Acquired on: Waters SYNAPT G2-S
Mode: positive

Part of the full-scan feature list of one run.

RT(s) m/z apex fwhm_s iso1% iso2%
404 171.150 2.2e2 1 - -
404 479.233 2.0e2 2 23 -
405 189.053 2.9e2 1 - -
405 291.131 3.0e2 4 - -
409 136.059 2.1e2 1 - -
411 124.038 2.2e2 1 - -
412 355.123 2.3e2 2 - -
412 291.131 2.5e2 2 - -
412 171.110 2.4e2 2 - -
413 291.134 2.6e2 1 - -
414 291.131 3.8e2 2 - -
414 171.110 3.5e2 1 - -
421 171.109 3.9e2 3 - -
421 189.054 2.8e2 2 - -
426 479.231 2.2e2 2 - -
427 230.049 2.4e2 1 - -
436 333.141 2.5e2 1 - -
438 355.122 2.4e2 1 - -
439 171.145 2.1e2 1 - -
441 171.107 2.8e2 1 - -
441 333.142 2.4e2 2 - -
442 171.109 3.4e2 2 - -
442 230.048 2.5e2 1 - -
443 421.228 2.1e2 6 - -
444 189.054 3.3e2 2 - -
444 59.060 2.3e2 1 - -
444 355.124 2.3e2 3 - -
448 421.229 2.9e2 2 - -
451 479.235 2.8e2 1 - -
451 171.109 2.7e2 3 - -
452 421.228 2.6e2 1 - -
452 124.036 2.1e2 2 - -
454 171.110 2.4e2 3 - -
455 69.033 2.6e2 1 - -
459 189.053 2.4e2 3 - -
459 171.109 3.5e2 2 - -
459 291.128 2.8e2 4 - -
461 189.056 2.1e2 1 - -
462 479.233 2.3e2 2 - -
463 69.032 2.6e2 2 - -
464 355.122 2.1e2 4 - -
466 447.242 2.6e2 1 - -
467 279.087 2.1e2 1 - -
469 333.142 2.3e2 4 - -
472 291.132 3.3e2 3 - -
472 491.267 2.1e2 1 - -
472 447.241 2.0e2 3 39 -
473 447.245 2.1e2 2 - -
474 189.054 3.2e2 7 - -
476 447.236 2.2e2 2 - -
477 189.054 3.0e2 1 - -
479 230.049 2.3e2 3 - -
480 125.105 2.2e2 3 - -
481 446.257 2.1e2 1 - -
481 298.101 2.1e2 1 - -
482 355.123 2.1e2 3 - -
483 447.243 3.0e2 2 40 -
484 333.138 2.2e2 4 - -
488 333.142 2.1e2 1 - -
488 69.032 2.1e2 1 - -
489 230.050 2.4e2 3 - -
490 355.122 2.5e2 1 - -
491 491.268 2.2e2 2 - -
491 69.033 2.3e2 1 - -
493 165.019 2.1e2 1 - -
494 148.009 3.2e2 1 - -
495 447.242 3.0e2 3 - -
495 355.121 2.3e2 5 - -
495 189.053 3.0e2 4 - -
498 421.225 4.1e2 1 38 -
498 171.147 2.2e2 1 - -
500 421.230 2.8e2 2 - -
500 355.122 2.8e2 1 - -
500 333.140 2.8e2 1 - -
500 189.054 2.8e2 2 - -
500 365.200 2.2e2 2 - -
501 447.242 2.5e2 2 - -
501 491.267 2.5e2 2 - -
501 148.008 2.1e2 1 - -
502 69.033 3.0e2 1 - -
502 189.055 2.1e2 1 - -
503 125.105 2.1e2 1 - -
503 230.047 2.2e2 1 - -
504 189.053 3.6e2 2 - -
505 447.238 2.4e2 2 - -
505 446.258 2.2e2 1 40 -
506 446.261 2.2e2 1 - -
506 325.212 2.2e2 1 - -
507 355.122 3.4e2 3 - -
508 230.048 2.1e2 2 - -
508 365.203 2.1e2 9 - -
510 189.054 2.7e2 4 - -
512 283.170 2.2e2 2 - -
513 355.123 2.6e2 2 - -
514 333.140 2.2e2 1 - -
514 171.109 3.0e2 2 - -
515 447.244 2.5e2 5 - -
515 189.053 2.6e2 2 - -
516 365.202 2.5e2 5 - -
516 69.033 2.4e2 4 - -
516 283.170 3.0e2 2 - -
517 421.227 4.3e2 1 - -
518 491.271 2.6e2 1 - -
518 446.260 2.9e2 2 - -
520 292.135 2.1e2 3 - -
520 421.224 2.6e2 3 - -
523 189.054 3.8e2 4 - -
524 355.119 2.9e2 2 27 -
524 59.060 2.2e2 1 - -
524 422.226 2.0e2 2 - -
524 447.248 2.1e2 1 - -
525 355.122 2.9e2 3 - -
525 421.229 2.9e2 3 - -
527 446.259 2.7e2 3 - -
528 421.234 2.1e2 1 - -
528 491.265 2.2e2 2 - -
528 69.033 2.7e2 1 - -
529 447.242 3.3e2 3 - -
529 315.131 2.4e2 2 - -
530 359.153 2.2e2 1 - -
531 365.202 2.1e2 2 - -
531 230.047 2.4e2 3 - -
532 447.244 2.8e2 2 - -
533 189.055 3.0e2 3 - -
534 170.126 2.4e2 3 - -
536 298.100 2.4e2 1 - -
536 365.202 2.0e2 4 - -
538 333.142 2.8e2 1 - -
538 355.121 3.0e2 3 - -
539 491.267 3.3e2 3 - -
539 532.294 2.0e2 1 - -
539 148.011 2.2e2 2 - -
540 446.252 2.1e2 1 - -
540 189.054 2.8e2 4 - -
540 111.089 2.5e2 4 - -
540 230.047 2.1e2 2 - -
540 129.099 2.3e2 1 - -
540 189.052 2.7e2 2 - -
540 422.226 2.1e2 1 - -
540 446.258 3.2e2 2 - -
540 69.033 2.1e2 3 - -
541 365.202 2.0e2 2 - -
541 125.104 2.2e2 1 - -
542 421.227 3.7e2 6 - -
542 171.109 3.9e2 1 - -
542 491.264 3.1e2 2 - -
542 333.139 2.3e2 4 - -
543 170.125 2.5e2 3 - -
544 491.267 3.3e2 1 45 -
544 333.144 2.5e2 4 - -
544 355.125 2.1e2 1 - -
544 532.293 2.0e2 1 - -
545 171.109 3.9e2 3 - -
546 230.046 2.3e2 2 - -
548 492.267 2.1e2 2 - -
549 448.239 2.0e2 4 - -
550 421.223 2.4e2 1 - -
551 448.243 2.2e2 5 - -
552 333.140 3.3e2 3 - -
553 170.126 3.4e2 4 - -
554 230.047 2.4e2 3 - -
554 422.228 2.2e2 1 - -
554 148.010 2.2e2 3 - -
555 446.252 2.8e2 2 - -
558 315.130 2.1e2 1 - -
558 189.054 4.1e2 1 - -
559 333.142 2.7e2 1 - -
559 491.270 3.2e2 4 - -
561 170.124 2.6e2 3 - -
561 348.064 2.1e2 2 - -
562 447.251 2.1e2 5 - -
562 448.244 2.2e2 2 - -
562 446.256 3.7e2 3 - -
562 355.122 3.6e2 1 - -
563 165.019 2.0e2 2 - -
565 421.230 2.9e2 2 - -
565 446.261 3.1e2 1 - -
565 333.143 2.4e2 4 - -
566 491.266 4.0e2 1 - -
566 333.139 3.3e2 1 - -
566 69.033 2.6e2 1 - -
566 348.063 3.1e2 4 - -
568 365.203 3.5e2 1 - -
568 348.063 3.2e2 2 - -
568 355.121 2.7e2 1 - -
569 446.259 2.5e2 4 - -
570 448.241 3.0e2 2 - -
571 491.273 3.9e2 1 - -
571 170.125 3.6e2 4 - -
571 492.267 2.0e2 1 - -
572 189.055 2.9e2 3 - -
572 355.121 3.7e2 3 - -
572 315.131 3.1e2 4 - -
574 446.261 4.0e2 3 - -
575 230.046 2.4e2 1 - -
575 279.089 2.3e2 2 - -
576 298.101 2.1e2 2 - -
576 189.054 3.7e2 3 - -
577 333.142 2.7e2 1 - -
577 359.157 2.3e2 3 - -
